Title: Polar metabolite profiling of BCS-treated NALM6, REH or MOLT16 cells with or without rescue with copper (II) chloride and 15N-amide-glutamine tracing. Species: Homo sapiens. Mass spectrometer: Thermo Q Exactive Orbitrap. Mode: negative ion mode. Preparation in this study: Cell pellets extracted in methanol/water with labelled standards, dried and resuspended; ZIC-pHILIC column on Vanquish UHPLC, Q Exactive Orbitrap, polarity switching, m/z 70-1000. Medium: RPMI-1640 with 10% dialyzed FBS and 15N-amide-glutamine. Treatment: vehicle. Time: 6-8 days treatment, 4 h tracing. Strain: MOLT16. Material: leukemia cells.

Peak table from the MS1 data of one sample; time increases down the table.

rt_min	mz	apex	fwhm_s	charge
9.15	369.057	1.4e6	12	-
9.15	203.021	1.1e6	20	-
9.15	189.005	8.7e5	7	-
9.15	341.073	8.5e5	9	-
9.15	88.988	8.3e5	32	-
9.15	365.037	7.5e5	15	1
9.15	441.089	5.1e5	6	-
9.15	263.041	4.0e5	22	-
9.15	276.073	3.8e5	27	-
9.15	331.049	3.1e5	7	-
9.15	432.128	3.0e5	12	-
9.15	479.086	2.8e5	7	-
9.15	346.047	2.7e5	6	-
9.15	373.057	2.6e5	6	-
9.15	311.063	2.6e5	4	-
9.15	447.060	2.5e5	7	-
9.15	233.031	2.4e5	8	-
9.15	432.025	2.4e5	7	-
9.15	345.047	2.3e5	7	-
9.15	533.061	2.3e5	3	-
9.15	503.085	2.2e5	7	-
9.17	367.072	1.5e5	10	-
9.17	838.136	2.3e6	10	1
9.17	393.080	5.8e5	9	-
9.17	300.040	3.7e5	4	-
9.17	408.004	2.9e5	3	-
9.17	495.112	2.9e5	4	-
9.20	83.014	1.5e6	22	-
9.20	217.047	1.4e6	12	-
9.20	379.053	1.4e6	7	1
9.20	124.009	8.3e5	9	-
9.20	230.067	7.9e5	4	-
9.20	449.105	5.2e5	4	-
9.20	438.089	4.5e5	4	-
9.22	608.161	1.5e5	17	-
9.22	359.027	6.0e5	4	-
9.22	369.004	5.6e5	12	-
9.22	350.050	5.6e5	8	-
9.22	394.946	5.0e5	4	-
9.24	259.978	1.6e5	6	-
9.24	572.995	1.6e5	6	-
9.25	174.736	1.0e6	9	-
9.25	332.076	7.9e5	37	-
9.25	264.073	6.6e5	4	-
9.27	234.992	9.8e5	7	-
9.27	382.063	7.3e5	4	-
9.29	73.029	8.1e5	16	-
9.29	363.067	4.5e5	4	-
9.29	608.943	4.0e5	14	-
9.31	375.003	1.6e6	22	1
9.31	342.113	2.1e5	16	-
9.31	647.139	1.4e5	12	1
9.32	170.011	2.3e6	14	-
9.32	231.063	1.4e6	11	-
9.32	157.016	1.4e6	19	-
9.32	201.022	1.2e6	6	-
9.32	496.095	8.5e5	9	-
9.32	348.058	6.7e5	4	-
9.32	353.993	6.6e5	14	1
9.32	438.024	5.6e5	4	-
9.32	391.069	5.2e5	4	-
9.34	570.998	2.1e6	3	-
9.34	341.110	2.1e6	16	-
9.34	131.037	2.0e6	19	-
9.34	229.977	1.9e6	5	-
9.34	389.014	1.5e6	22	1
9.34	393.014	1.1e6	20	-
9.34	374.054	8.9e5	28	-
9.34	437.021	8.3e5	23	-
9.37	375.015	7.0e5	4	-
9.37	242.068	6.6e5	4	-
9.37	437.105	4.4e5	4	-
9.39	346.042	1.8e5	17	-
9.39	445.092	1.4e5	13	-
9.39	174.999	2.1e6	10	-
9.39	517.142	1.5e6	12	1
9.39	607.940	1.2e6	21	-
9.39	549.060	9.3e5	20	1
9.39	303.466	6.6e5	6	-
9.39	75.009	6.2e5	7	-
9.39	467.116	5.9e5	19	-
9.39	449.075	5.6e5	4	-
9.39	397.111	4.7e5	16	-
9.41	423.080	2.2e5	17	-
9.41	459.088	1.8e5	13	-
9.41	131.048	1.9e6	16	-
9.41	175.006	1.7e6	13	-
9.41	359.027	1.2e6	4	-
9.41	88.012	1.1e6	12	-
9.41	117.010	9.0e5	12	-
9.41	73.029	8.6e5	10	-
9.43	359.021	1.8e5	28	-
9.44	262.077	1.0e6	9	-
9.44	337.090	9.2e5	18	-
9.44	272.090	8.4e5	13	-
9.44	572.003	5.5e5	6	-
9.44	521.091	5.4e5	4	-
9.44	513.122	5.3e5	4	-
9.44	450.090	3.9e5	15	-
9.46	359.067	1.8e5	28	-
9.46	253.003	1.8e6	23	-
9.46	361.048	1.5e6	25	-
9.46	535.076	6.0e5	25	-
9.46	273.073	6.0e5	4	-
9.46	394.945	4.7e5	4	-
9.46	379.053	4.1e5	4	-
9.46	320.082	3.7e5	6	-
9.49	155.000	8.2e5	10	-
9.49	254.992	7.5e5	7	-
9.49	291.073	5.4e5	9	-
9.49	431.096	5.3e5	16	1
9.49	175.316	5.2e5	6	-
9.49	396.971	5.0e5	19	-
9.49	391.089	4.9e5	16	-
9.49	571.055	4.2e5	26	-
9.49	503.081	3.9e5	16	1
9.51	472.056	1.6e5	39	-
9.51	351.073	2.2e6	4	-
9.51	359.060	1.5e6	6	-
9.51	373.029	1.4e6	4	-
9.51	359.027	1.1e6	4	-
9.51	255.063	9.3e5	10	1
9.51	468.101	6.0e5	13	-
9.51	72.993	5.6e5	7	-
9.51	367.035	4.6e5	6	-
9.51	229.048	4.0e5	4	-
9.51	534.083	3.2e5	4	-
9.51	322.080	3.1e5	4	-
9.51	431.065	3.0e5	4	-
9.54	292.068	1.7e6	13	-
9.54	461.075	8.4e5	10	-
9.54	346.062	8.3e5	12	1
9.54	392.065	6.9e5	36	-
9.54	231.052	4.6e5	10	-
9.54	262.057	4.4e5	10	-
9.54	123.058	4.4e5	34	-
9.54	277.944	4.0e5	4	-
9.54	122.993	3.9e5	6	-
9.54	490.086	3.9e5	12	-
9.54	360.094	2.8e5	7	-
9.54	310.079	2.7e5	4	-
9.54	259.046	2.7e5	13	-
9.54	314.053	2.7e5	10	-
9.54	494.080	2.6e5	7	-
9.54	315.012	2.4e5	3	-
9.55	367.072	1.5e5	31	-
9.55	460.079	1.4e5	26	-
9.56	321.047	1.9e6	25	-
9.56	247.047	1.2e6	19	-
9.56	135.058	9.2e5	42	-
9.56	213.983	8.0e5	50	-
9.56	161.011	7.8e5	76	-
9.56	489.070	4.8e5	21	-
9.56	276.073	4.4e5	6	-
9.56	535.028	3.3e5	7	-
9.56	251.042	3.2e5	16	-
9.56	335.075	2.3e5	7	-
9.56	259.058	2.3e5	10	-
9.56	278.053	2.2e5	4	-
9.56	376.089	2.2e5	4	-
9.56	551.072	2.1e5	13	-
9.56	273.006	1.8e5	9	-
9.58	293.052	5.3e5	21	-
9.58	534.124	2.3e6	9	1
9.58	175.043	1.4e6	7	-
9.58	201.022	1.2e6	16	-
9.58	339.058	1.1e6	33	-
9.58	381.049	1.1e6	3	-
9.58	335.043	9.1e5	6	-
9.58	349.059	6.6e5	10	-
9.58	197.008	6.6e5	12	-
9.58	74.025	6.1e5	42	-
9.58	265.020	5.6e5	10	-
9.58	407.013	4.2e5	36	-
9.58	338.074	4.2e5	10	-
9.58	389.085	3.8e5	9	-
9.58	249.062	3.6e5	16	-
9.58	407.045	3.2e5	4	-
9.58	380.065	3.1e5	4	-
9.58	380.052	2.5e5	4	-
9.58	350.976	2.2e5	4	-
9.58	390.999	2.2e5	12	-
9.58	407.064	2.2e5	15	-
9.58	462.079	2.1e5	7	-
9.58	465.070	2.1e5	9	-
9.58	391.053	2.0e5	4	-
9.58	303.054	1.9e5	4	-
9.58	307.056	1.9e5	4	-
9.58	237.062	1.9e5	3	-
9.58	227.202	1.9e5	4	-
9.58	381.026	1.8e5	28	-
9.58	334.047	1.6e5	4	-
9.58	469.104	1.6e5	13	-
9.58	362.052	1.5e5	30	-
9.61	392.053	1.2e6	21	-
9.61	278.060	7.9e5	25	-
9.61	389.034	6.1e5	12	-
9.61	317.033	5.7e5	12	-
9.61	88.004	4.8e5	48	-
9.61	327.034	4.1e5	16	1
9.61	146.000	2.6e5	6	-
9.61	395.053	2.3e5	12	-
9.61	373.058	2.2e5	22	-
9.61	299.052	1.9e5	4	-
9.61	309.047	1.9e5	7	-
9.61	316.037	1.8e5	4	-
9.61	407.084	1.8e5	17	-
9.61	344.049	1.8e5	9	-
9.61	294.055	1.7e5	4	-
9.61	346.046	1.7e5	7	-
9.61	529.085	1.6e5	6	-
9.61	230.981	1.5e5	9	-
9.63	358.092	3.3e5	13	-
9.63	152.061	1.8e6	12	-
9.63	390.081	7.6e5	13	-
9.63	550.119	6.8e5	13	1
9.63	344.061	5.9e5	9	-
9.63	169.016	4.4e5	22	-
9.63	377.043	3.6e5	24	-
9.63	168.014	3.6e5	34	-
9.63	295.068	3.5e5	13	-
9.63	384.079	3.0e5	9	-
9.63	322.050	2.9e5	12	-
9.63	116.985	2.4e5	32	-
9.63	230.068	2.2e5	4	-
9.63	275.014	2.0e5	4	-
9.63	256.237	2.0e5	8	-
9.63	362.110	1.8e5	4	-
9.63	528.126	1.8e5	7	-
9.63	362.043	1.7e5	4	-
9.63	288.085	1.6e5	9	-
9.65	409.100	8.8e5	35	1
9.66	182.011	2.1e6	45	1
9.66	573.032	1.4e6	13	-
9.66	104.036	1.3e6	12	-
9.66	102.057	9.8e5	10	-
9.66	394.052	7.3e5	16	-
9.66	387.068	4.9e5	16	-
9.66	287.041	3.5e5	15	-
9.66	78.959	3.3e5	6	-
9.66	290.991	2.6e5	4	-
9.66	333.028	2.6e5	7	-
9.66	122.026	2.4e5	16	-
9.66	142.016	2.0e5	9	-
9.68	471.027	1.7e5	26	-
9.68	208.047	6.3e5	10	-
9.68	589.027	6.2e5	11	1
9.68	168.029	6.2e5	12	-
9.68	408.060	5.6e5	15	-
9.68	310.023	4.1e5	12	-
9.68	147.045	3.8e5	10	-
9.68	168.045	3.8e5	12	-
9.68	507.081	3.3e5	22	-
9.68	86.025	3.1e5	17	-
9.68	523.076	2.5e5	13	-
9.68	505.066	2.4e5	21	-
9.68	333.068	2.2e5	12	-
9.68	568.130	2.2e5	13	-
9.68	163.075	2.1e5	15	-
9.68	384.051	1.9e5	4	-
9.68	580.066	1.9e5	9	-
9.68	495.081	1.9e5	34	-
9.68	355.053	1.9e5	6	-
9.70	574.035	3.6e5	16	-
9.71	353.009	4.3e5	12	-
9.71	262.018	4.2e5	12	-
9.71	191.030	2.9e5	6	-
9.71	125.026	2.8e5	23	-
9.71	134.049	2.6e5	15	-
9.71	122.987	2.5e5	9	-
9.71	481.084	2.3e5	4	-
9.71	329.113	2.3e5	9	-
9.71	185.113	2.2e5	31	-
9.71	185.970	2.0e5	16	-
9.71	152.013	1.9e5	12	-
9.71	453.016	1.8e5	28	-
9.71	233.156	1.7e5	12	-
9.73	396.999	2.2e6	13	1
9.73	244.060	1.6e6	15	-
9.73	366.068	1.3e6	28	-
9.73	405.068	3.4e5	22	-
9.73	78.959	3.2e5	17	-
9.73	350.074	3.0e5	13	-
9.73	306.009	1.9e5	7	-
9.73	187.026	1.9e5	10	-
9.73	284.042	1.7e5	6	-
9.73	218.068	1.5e5	9	-
9.73	311.015	1.4e5	10	-
9.75	321.083	2.0e5	19	-
9.75	165.021	3.6e5	38	-
9.75	130.053	3.1e5	15	-
9.75	200.026	2.6e5	7	-
9.75	156.014	2.4e5	38	-
9.75	515.116	1.6e5	16	-
9.75	348.047	1.5e5	7	-
9.75	199.172	1.5e5	7	-
9.77	343.092	1.5e5	10	-
9.78	175.018	2.1e6	13	-
9.78	300.050	4.3e5	10	-
9.78	177.005	2.9e5	29	-
9.78	163.053	2.3e5	19	-
9.78	211.073	2.0e5	16	-
9.78	219.052	2.0e5	7	-
9.78	273.026	1.7e5	12	-
9.78	159.031	1.7e5	7	-
9.78	152.037	1.7e5	12	-
9.78	279.062	1.5e5	10	-
9.78	542.101	1.5e5	15	-
9.80	88.041	5.5e5	13	-
9.80	95.980	4.5e5	567	-
9.80	324.066	4.0e5	24	-
9.80	686.122	2.7e5	11	-
9.80	409.009	2.5e5	32	-
9.80	360.027	1.9e5	20	-
9.80	278.003	1.9e5	8	-
9.80	286.920	1.5e5	12	-
9.82	349.042	6.7e5	38	-
9.82	330.045	3.2e5	9	-
9.83	137.042	1.9e6	10	-
9.83	339.960	6.9e5	19	-
9.83	216.052	2.6e5	17	-
9.83	137.037	2.6e5	19	-
9.83	121.042	2.3e5	20	-
9.83	352.089	1.7e5	19	-
9.85	328.051	2.1e5	11	-
9.85	118.053	8.7e5	13	-
9.85	361.023	5.8e5	23	1
9.85	181.063	4.6e5	15	-
9.85	154.013	2.8e5	10	-
9.85	98.967	2.1e5	28	-
9.85	201.983	1.9e5	26	-
9.85	200.987	1.8e5	9	-
9.85	248.042	1.6e5	10	-
9.85	331.049	1.6e5	31	-
9.85	133.029	1.6e5	7	-
9.87	290.100	2.0e5	5	-
9.87	353.054	2.0e5	6	-
9.87	383.065	1.7e5	4	-
9.87	389.053	1.5e5	12	-
9.88	373.039	2.0e6	3	-
9.88	381.049	1.9e6	3	1
9.88	335.043	1.7e6	3	1
9.88	363.038	1.4e6	3	1
9.88	88.988	1.1e6	52	-
9.88	124.000	1.1e6	26	-
9.88	319.079	9.4e5	32	-
9.88	347.040	9.3e5	9	-
9.88	174.962	8.2e5	7	-
9.88	146.019	7.2e5	28	-
9.88	319.048	6.8e5	3	-
9.88	265.021	5.7e5	3	-
9.88	380.052	5.6e5	3	-
9.88	335.063	5.2e5	22	-
9.88	570.998	4.5e5	4	1
9.88	334.048	3.7e5	4	-
9.88	364.992	3.6e5	19	-
9.88	380.065	3.4e5	4	-
9.88	201.053	3.0e5	17	-
9.88	225.053	2.9e5	15	-
9.88	362.042	2.8e5	4	-
9.88	308.062	2.5e5	6	-
9.88	426.070	2.5e5	4	-
9.88	172.959	2.5e5	13	-
9.88	197.978	2.4e5	9	-
9.88	100.987	1.9e5	6	-
9.88	363.057	1.7e5	13	-
9.88	378.048	1.7e5	4	-
9.88	351.039	1.7e5	4	-
9.88	394.064	1.6e5	19	-
9.89	327.048	1.3e6	15	-
9.89	278.999	3.5e5	25	-
9.90	76.970	6.4e5	147	-
9.90	525.038	6.2e5	12	1
9.90	150.045	5.2e5	15	-
9.90	162.042	3.0e5	31	-
9.90	558.065	2.6e5	8	1
9.90	153.032	2.5e5	26	-
9.90	197.058	1.7e5	10	-
9.90	348.075	1.7e5	9	-
9.92	99.009	1.7e6	9	-
9.92	259.058	7.8e5	13	-
9.92	114.021	5.3e5	22	-
9.92	126.021	4.7e5	36	-
9.92	508.054	4.4e5	13	1
9.92	242.177	3.6e5	7	-
9.92	98.025	2.8e5	264	-
9.92	179.047	2.3e5	19	-
9.92	352.998	1.7e5	7	-
9.92	139.005	1.6e5	9	-
9.92	156.032	1.4e5	7	-
9.94	251.024	6.9e5	17	-
9.94	374.085	4.2e5	24	-
9.95	291.084	1.5e6	13	1
9.95	507.063	8.3e5	13	-
9.95	247.094	5.5e5	18	-
9.95	477.071	4.2e5	32	-
9.95	362.054	2.7e5	11	-
9.95	675.069	2.6e5	7	-
9.95	308.069	2.3e5	11	-
9.95	157.016	2.2e5	9	-
